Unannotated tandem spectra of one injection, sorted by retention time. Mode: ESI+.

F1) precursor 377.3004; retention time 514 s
375.3036 71
375.2553 74
375.2280 100
375.1995 57
375.1667 80
372.8861 67
334.2896 55
308.8932 55
305.7148 71
194.2504 55

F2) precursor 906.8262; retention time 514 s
839.8228 44
838.8253 64
702.8571 100
634.8593 45
581.2369 41
566.8950 57
498.8971 68
342.8920 44
226.9510 88
158.9751 52

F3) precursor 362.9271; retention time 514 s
361.3240 24
361.1202 15
360.3274 30
360.2509 32
226.9513 96
206.8590 27
158.9623 100

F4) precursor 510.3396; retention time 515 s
510.3431 100
508.3090 20
436.9502 14
393.2886 14
387.2690 13
373.2272 15
369.2286 14
232.1331 19
226.9498 13
223.2025 15

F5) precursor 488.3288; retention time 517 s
488.3288 100
486.7622 18
486.3759 7
485.3493 8
342.0636 10
282.9715 8
251.1063 8
216.9246 12
159.1170 10
117.9642 7

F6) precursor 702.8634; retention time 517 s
668.4662 25
566.8928 57
561.5706 31
498.9195 80
498.8900 62
430.9130 100
233.1746 25
226.9510 43
212.7718 25
158.9595 48

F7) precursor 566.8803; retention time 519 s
553.5068 22
536.4788 21
532.3609 27
457.3231 22
430.9160 62
362.9284 100
294.9371 39
226.9510 76
158.9629 47
109.8451 25

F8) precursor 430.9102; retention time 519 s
429.3254 10
429.2059 8
427.7392 10
393.3011 8
308.1875 9
228.9544 7
227.9660 10
226.9527 100
158.9619 9
152.0326 8

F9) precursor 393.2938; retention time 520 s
393.2954 100
355.1362 24
353.2896 25
317.0588 22
279.1658 23
165.0818 20
158.9691 25
150.0246 47
149.0241 53
121.0298 22

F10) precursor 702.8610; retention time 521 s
700.3661 25
566.8920 41
498.9087 40
430.9134 100
399.8007 28
363.9261 28
362.9270 33
226.9519 43
158.9663 54
104.9733 29

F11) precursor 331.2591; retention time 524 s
331.2596 100
329.2438 10
328.8898 6
296.1447 3
295.9427 5
293.2474 9
263.1562 14
256.2636 9
194.1062 7

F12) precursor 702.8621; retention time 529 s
699.6288 23
699.5724 21
699.4656 41
566.8936 27
556.0660 22
432.9275 22
430.9205 100
363.9324 23
294.9345 25
226.9520 54

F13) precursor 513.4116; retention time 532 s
513.4125 100
511.8164 7
511.3573 7
511.3123 10
469.3875 10
445.1521 8
362.9199 10
243.9395 7
226.9504 22
207.8741 11

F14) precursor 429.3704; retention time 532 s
429.3697 48
426.3692 9
387.2935 8
362.9237 10
294.9402 11
278.7859 11
243.2095 8
226.9517 100
158.9641 9
157.1029 9

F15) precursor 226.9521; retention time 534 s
225.1085 24
210.0980 22
195.0866 26
190.1671 21
160.9728 11
159.0016 9
158.9650 100
143.9491 15
131.0423 35
90.1195 24

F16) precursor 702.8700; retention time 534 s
700.6506 30
699.2557 25
698.9189 25
677.4401 25
634.8701 36
566.8809 31
498.9053 46
430.9093 100
226.9500 34
158.9650 41

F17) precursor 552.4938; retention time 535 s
552.4933 100
550.6202 65
550.5375 63
549.4780 59
534.4622 55
430.9105 60
314.2702 69
280.2684 95
266.2619 76
226.9545 60

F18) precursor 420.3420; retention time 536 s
420.3425 100
418.3489 7
379.3094 6
378.2959 6
352.9043 8
283.9268 6
226.9546 5
216.9253 6
209.0435 6
148.8106 5

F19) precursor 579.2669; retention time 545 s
576.8790 12
576.0284 11
511.2704 13
442.2836 10
308.9354 9
210.9253 30
164.9205 100
142.9360 10
138.1042 11
133.1030 9

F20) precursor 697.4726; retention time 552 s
697.4786 100
695.4958 30
695.0098 18
682.1613 17
681.2103 15
662.4589 14
611.9232 14
566.8887 14
427.3642 14
267.2529 14

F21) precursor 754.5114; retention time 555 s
754.5102 100
752.0441 27
750.9747 16
735.9160 24
731.7537 28
720.5101 19
692.5657 16
447.9099 19
305.2140 16
158.9692 19

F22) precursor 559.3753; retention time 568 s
559.3796 100
557.4056 25
556.9159 25
556.8558 24
556.0286 25
555.6831 26
319.0320 26
284.9100 27
226.9536 37
216.9143 25

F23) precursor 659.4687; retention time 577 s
656.9285 44
638.0541 51
590.0565 50
536.6999 41
387.2735 43
272.1950 44
243.1703 64
226.9501 45
214.1552 100
173.1460 42

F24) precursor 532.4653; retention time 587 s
530.6744 57
530.3836 22
498.3173 27
463.1855 23
430.9684 26
362.9292 22
336.9336 21
226.9487 100
158.9652 36
114.9126 25

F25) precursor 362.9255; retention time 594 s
361.1585 7
301.2840 7
241.1773 7
228.9513 13
226.9515 100
186.8387 7
158.9635 34
123.0260 6
90.9765 6
80.9935 8

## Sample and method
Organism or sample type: Homo sapiens
Mass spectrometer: maXis
Preparation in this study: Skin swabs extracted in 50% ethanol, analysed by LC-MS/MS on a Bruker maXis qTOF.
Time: day 1
Material: facial skin swab
Dataset: 3D molecular analysis of skin surface Time Course -man-Face. MS/MS Data
